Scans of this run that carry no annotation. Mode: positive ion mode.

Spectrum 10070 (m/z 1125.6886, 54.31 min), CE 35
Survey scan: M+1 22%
995.5944 7
996.5864 4
1038.8682 3
1066.6495 100
1067.5981 59
1096.6471 4
1097.7104 3
1106.6284 22
1107.6538 17

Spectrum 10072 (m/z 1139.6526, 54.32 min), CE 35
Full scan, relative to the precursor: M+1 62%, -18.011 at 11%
1010.5259 5
1053.4327 2
1081.5699 100
1111.7161 3
1121.6011 35

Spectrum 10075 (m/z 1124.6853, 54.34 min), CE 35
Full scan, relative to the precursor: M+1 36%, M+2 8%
863.4619 2
864.5846 2
898.6772 2
994.5396 9
995.7078 8
1037.6377 4
1038.7422 4
1065.6066 100
1066.6058 100
1095.6062 3
1096.7278 4
1105.6914 21
1106.6399 26

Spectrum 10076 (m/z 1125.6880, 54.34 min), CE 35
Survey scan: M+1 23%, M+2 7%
995.6199 7
996.6295 6
1038.5999 3
1039.6343 4
1066.5392 89
1067.6158 100
1096.6785 3
1097.7633 4
1106.6580 21
1107.6841 26

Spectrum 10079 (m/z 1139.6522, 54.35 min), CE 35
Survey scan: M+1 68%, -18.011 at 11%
1010.4854 5
1053.5913 3
1081.5775 100
1111.7478 2
1121.5957 40

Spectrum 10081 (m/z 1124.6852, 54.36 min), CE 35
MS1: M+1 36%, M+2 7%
864.5698 3
994.6537 6
995.5697 6
1037.6522 3
1038.6677 4
1065.8032 83
1066.6829 100
1095.7146 2
1096.6630 4
1105.6445 14
1106.6394 28

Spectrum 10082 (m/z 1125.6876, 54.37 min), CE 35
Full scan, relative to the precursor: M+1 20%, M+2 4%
995.5988 5
996.5964 6
1039.6710 4
1066.5964 53
1067.6394 100
1096.8293 3
1097.6937 3
1106.5898 11
1107.6423 28

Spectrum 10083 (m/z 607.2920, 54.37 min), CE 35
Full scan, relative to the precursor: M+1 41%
395.2078 8
547.2736 100
548.3782 12
575.3296 5
579.2654 3

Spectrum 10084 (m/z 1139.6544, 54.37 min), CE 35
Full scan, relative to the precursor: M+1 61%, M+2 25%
1010.5640 3
1053.6190 3
1081.5989 100
1082.4897 2
1111.6770 2
1121.5629 40

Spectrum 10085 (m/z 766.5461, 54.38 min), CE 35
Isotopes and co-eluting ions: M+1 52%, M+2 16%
317.3162 7
341.2902 4
353.0612 3
407.4321 2
484.3340 5
510.7529 6
526.1342 3
540.9702 5
562.0869 3
569.4116 26
586.0008 3
587.4588 100
598.5923 5
609.0519 3
636.5397 7
637.4810 6
647.4797 4
654.4202 26
655.1979 5
656.3271 12
668.6609 4
678.0203 7
680.0889 3
681.3947 5
682.2569 3
687.0311 24
720.1338 4
731.3409 17
734.6765 6
735.3066 5
737.8705 5
738.4992 8
739.4739 5
747.4786 2
748.5239 4
749.6336 4

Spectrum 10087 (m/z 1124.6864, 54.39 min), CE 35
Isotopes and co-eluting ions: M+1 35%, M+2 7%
994.6528 4
995.5845 6
1038.7117 3
1065.6620 42
1066.6343 100
1096.7063 4
1105.5895 7
1106.6134 27

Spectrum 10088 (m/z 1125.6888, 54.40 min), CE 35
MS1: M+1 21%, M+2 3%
995.6766 6
996.6565 7
1038.8317 3
1039.7161 3
1066.5767 86
1067.6117 100
1096.6925 2
1097.6598 4
1106.6722 18
1107.6726 30

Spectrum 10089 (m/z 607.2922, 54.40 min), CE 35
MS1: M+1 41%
395.2443 8
547.3025 100
548.2650 14
575.2479 6
579.3284 2

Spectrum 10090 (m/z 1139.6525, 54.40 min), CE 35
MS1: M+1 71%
1010.5862 5
1053.5809 3
1080.9508 9
1081.5945 100
1082.5702 3
1111.6459 3
1121.6174 44

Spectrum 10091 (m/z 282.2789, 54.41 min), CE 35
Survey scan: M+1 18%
97.0746 3
109.1325 4
111.1331 3
114.1514 3
121.1418 3
137.1131 3
139.0737 3
149.1708 9
165.1911 5
167.1030 2
170.1857 4
181.0249 3
184.2074 5
226.2604 4
265.1987 100

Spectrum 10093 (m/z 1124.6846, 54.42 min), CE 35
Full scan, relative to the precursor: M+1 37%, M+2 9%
864.5686 2
994.5854 7
995.6005 7
1037.6584 2
1038.6111 4
1065.7125 78
1066.6486 100
1095.5887 3
1096.6821 4
1105.6777 18
1106.6455 24

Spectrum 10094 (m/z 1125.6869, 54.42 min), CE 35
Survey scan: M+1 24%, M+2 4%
995.1414 3
995.7733 6
996.7075 6
1038.6602 3
1039.7367 4
1066.0586 21
1066.7655 100
1067.6682 87
1096.6877 3
1097.6475 3
1106.6339 25
1107.6282 27

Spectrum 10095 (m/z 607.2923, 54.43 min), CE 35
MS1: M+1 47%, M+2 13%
395.2144 9
547.2808 100
548.3020 12
575.2154 5
579.2972 3

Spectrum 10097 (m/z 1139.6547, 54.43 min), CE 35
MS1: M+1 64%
1010.5037 3
1081.5452 100
1111.7200 3
1121.6134 41

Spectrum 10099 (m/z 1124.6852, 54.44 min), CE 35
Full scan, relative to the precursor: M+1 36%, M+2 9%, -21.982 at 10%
863.4327 2
994.5514 6
995.6011 7
1037.6345 3
1038.6361 4
1065.6639 86
1066.5952 100
1095.6587 3
1096.6030 4
1105.7003 20
1106.6580 26

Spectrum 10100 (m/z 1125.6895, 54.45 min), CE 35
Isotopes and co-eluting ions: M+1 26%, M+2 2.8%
995.5759 4
996.6338 6
1039.6304 4
1066.5914 54
1067.6210 100
1097.7230 4
1106.6472 11
1107.6533 28

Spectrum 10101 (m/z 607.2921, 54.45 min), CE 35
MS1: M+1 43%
395.2905 8
547.3321 100
548.2972 15
575.3452 6
579.2631 2

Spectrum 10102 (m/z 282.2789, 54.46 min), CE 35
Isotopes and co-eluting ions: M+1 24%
95.0944 3
97.0697 3
111.1435 3
114.1517 4
123.1659 3
128.1190 4
135.0760 6
137.1418 3
142.1763 3
149.0734 10
167.1117 2
170.1943 3
177.2224 5
181.0738 2
191.1826 5
247.2129 79
265.2000 100

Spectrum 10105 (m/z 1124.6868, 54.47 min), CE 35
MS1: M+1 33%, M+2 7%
863.5016 3
994.6367 6
995.6077 8
1037.6677 3
1038.6946 4
1062.6494 2
1065.6129 95
1066.6010 100
1067.3950 2
1095.6141 2
1096.6860 4
1105.6929 19
1106.6414 24

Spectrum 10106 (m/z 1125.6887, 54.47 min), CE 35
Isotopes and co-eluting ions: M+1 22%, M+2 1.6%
995.6626 3
996.5815 6
1038.6426 2
1039.6901 4
1065.9064 5
1066.7843 45
1067.6525 100
1097.7070 5
1106.8933 11
1107.6890 24

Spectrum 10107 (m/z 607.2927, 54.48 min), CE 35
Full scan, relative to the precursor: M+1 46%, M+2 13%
395.2796 9
547.3203 100
548.3582 16
575.2794 5
579.3439 3

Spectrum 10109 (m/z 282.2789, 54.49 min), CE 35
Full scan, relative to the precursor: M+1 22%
95.1124 4
109.0913 3
111.1226 3
121.1281 3
137.1792 3
153.0994 2
163.1921 9
177.1593 5
181.1175 3
191.1645 6
198.2103 5
226.2515 5
247.2844 91
265.1823 100

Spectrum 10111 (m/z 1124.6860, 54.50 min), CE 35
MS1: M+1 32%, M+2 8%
994.5723 4
995.6312 7
1038.6487 4
1065.6554 48
1066.6283 100
1096.5784 4
1105.6421 12
1106.6312 25

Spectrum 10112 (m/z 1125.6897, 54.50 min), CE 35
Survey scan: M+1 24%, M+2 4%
864.6273 2
995.6494 7
996.6161 5
1038.6854 3
1039.6434 3
1066.5479 100
1067.6062 77
1096.7260 3
1097.6219 4
1106.6613 23
1107.6681 21

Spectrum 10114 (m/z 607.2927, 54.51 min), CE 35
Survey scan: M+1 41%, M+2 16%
395.2003 11
547.2880 100
548.3602 13
575.2945 5
579.3597 3

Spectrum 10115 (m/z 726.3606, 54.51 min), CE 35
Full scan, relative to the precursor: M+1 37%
283.2404 13
283.9582 19
305.0851 31
311.9012 14
352.3216 20
400.3787 23
415.1078 53
449.5225 18
504.0715 12
516.5305 50
531.3843 21
552.5383 9
594.5262 11
596.7209 25
601.3615 9
609.4596 22
612.3051 22
613.2066 100
614.2097 48
625.1985 14
627.6837 14
638.1274 50
656.1099 26
666.1443 20
685.4677 11
693.5334 8
695.5311 12
708.2322 69
708.9514 16
709.7881 7

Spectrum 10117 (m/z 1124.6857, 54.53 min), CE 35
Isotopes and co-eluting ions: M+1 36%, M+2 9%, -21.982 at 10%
863.5197 3
994.5740 8
995.5587 6
1037.6552 3
1038.6689 3
1065.6886 100
1066.6316 93
1095.6816 4
1096.7004 3
1105.6414 23
1106.6355 25

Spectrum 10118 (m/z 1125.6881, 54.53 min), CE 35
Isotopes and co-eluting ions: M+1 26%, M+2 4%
995.6382 7
996.6445 5
1038.4824 3
1039.6569 2
1066.5438 100
1067.6177 67
1096.6344 3
1097.6407 2
1106.6680 23
1107.6693 18

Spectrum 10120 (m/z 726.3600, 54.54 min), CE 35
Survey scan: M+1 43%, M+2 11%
318.2921 8
351.3391 8
371.4437 18
375.2851 7
392.4390 7
399.9086 19
427.2452 8
470.1984 48
474.2486 21
484.4297 24
497.4241 46
514.4196 21
516.6868 20
523.2008 6
527.5164 6
539.6307 18
569.3802 16
572.1784 37
583.6212 39
596.4314 96
597.3869 50
609.7054 30
611.6047 26
613.4128 40
614.3560 39
627.2097 80
667.4883 35
679.5378 8
683.2457 10
694.8127 24
695.4141 34
707.2858 98
708.3326 100

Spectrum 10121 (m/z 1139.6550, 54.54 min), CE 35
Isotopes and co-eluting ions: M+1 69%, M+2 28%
914.5842 2
1010.6201 4
1053.5857 2
1081.5779 100
1111.6008 3
1121.6072 38

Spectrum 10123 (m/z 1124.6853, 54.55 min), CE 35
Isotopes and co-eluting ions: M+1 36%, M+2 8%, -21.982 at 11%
863.4447 3
994.5364 6
995.5671 5
1037.6145 3
1038.6287 4
1065.6416 100
1066.6255 84
1095.6287 4
1096.6892 4
1105.6812 23
1106.6416 21

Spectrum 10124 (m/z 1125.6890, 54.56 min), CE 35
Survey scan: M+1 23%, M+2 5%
995.7152 7
996.7474 4
1038.7252 4
1039.7161 2
1065.9481 11
1066.6953 100
1067.6439 66
1096.6322 4
1097.7419 2
1106.6658 23
1107.6816 16

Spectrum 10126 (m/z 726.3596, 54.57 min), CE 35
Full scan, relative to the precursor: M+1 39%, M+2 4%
245.2310 5
265.0720 6
341.2736 2
355.2094 4
388.7640 9
391.3875 20
433.3358 13
459.4891 41
467.0878 6
468.3879 5
514.4795 3
539.7937 14
581.2802 10
585.4835 14
596.4890 31
597.6321 15
605.9745 63
609.2343 13
610.4592 17
612.4878 21
613.6045 78
614.4802 49
627.3779 28
628.1384 7
640.2371 7
651.7184 4
655.1038 8
673.4623 7
690.7402 8
707.5330 100
708.3823 75

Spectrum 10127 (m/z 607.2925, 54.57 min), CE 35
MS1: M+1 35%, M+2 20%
395.2996 14
547.2883 100
548.2781 16
575.2921 7
579.3012 3

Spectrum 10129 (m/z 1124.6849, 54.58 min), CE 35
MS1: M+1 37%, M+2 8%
863.5421 3
898.5715 3
994.6466 7
995.6484 7
1037.6774 3
1038.6851 3
1065.6428 100
1066.6484 92
1095.6425 3
1096.6980 4
1105.6835 22
1106.6381 26

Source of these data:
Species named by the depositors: Brassica oleracea var. capitata
Instrument: LTQ-FT (Thermo Fisher Scientific)
Sample: organism: Brassica oleracea var. capitata; tissue: leaf; cultivar: Kinkei201gou
Project: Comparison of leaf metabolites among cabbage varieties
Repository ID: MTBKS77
